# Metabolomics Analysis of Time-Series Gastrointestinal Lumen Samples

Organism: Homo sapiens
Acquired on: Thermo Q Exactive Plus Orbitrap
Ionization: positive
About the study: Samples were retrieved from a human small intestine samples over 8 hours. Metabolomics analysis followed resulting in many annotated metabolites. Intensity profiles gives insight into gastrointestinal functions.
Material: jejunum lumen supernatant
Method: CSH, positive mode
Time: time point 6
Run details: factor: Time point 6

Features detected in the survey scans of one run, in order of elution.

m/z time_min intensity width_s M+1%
562.3294 2.23 2.3e5 3 29
682.3309 2.23 1.9e5 4 20
608.3255 2.23 1.7e5 3 25
524.5914 2.23 1.3e5 4 -
131.3415 2.23 1.2e5 4 -
672.3019 2.23 9.8e4 3 -
744.3005 2.23 9.7e4 3 -
676.3132 2.23 9.6e4 3 -
131.3445 2.23 9.2e4 3 -
214.0611 2.23 8.4e4 2 -
166.0981 2.25 1.1e5 23 -
198.1962 2.26 1.2e5 8 -
478.3905 2.26 8.7e4 4 -
370.2985 2.26 8.6e4 3 -
236.1684 2.27 2.8e5 4 -
385.1674 2.27 2.0e5 3 -
317.1800 2.27 1.4e5 4 -
453.1551 2.28 1.6e5 4 -
521.1431 2.28 1.3e5 4 -
504.3078 2.29 3.0e5 4 32
526.2899 2.29 2.1e5 4 38
589.1309 2.29 8.2e4 4 -
460.2710 2.30 1.3e5 82 -
183.1945 2.30 9.7e4 2 -
511.1140 2.30 9.0e4 3 -
196.1564 2.31 9.2e4 10 -
214.1163 2.31 9.0e4 4 -
432.3699 2.32 5.5e5 3 22
360.3640 2.32 1.4e5 3 -
460.4014 2.33 1.6e5 3 -
282.9064 2.33 9.8e4 4 -
140.0687 2.33 8.6e4 4 -
215.1055 2.34 9.4e4 4 -
214.0646 2.35 1.1e5 4 -
252.0467 2.35 1.9e5 25 -
350.8939 2.35 8.7e4 5 -
220.9352 2.36 3.3e5 81 -
492.3546 2.36 2.1e5 3 11
464.3235 2.36 2.0e5 3 32
469.2790 2.36 1.4e5 4 -
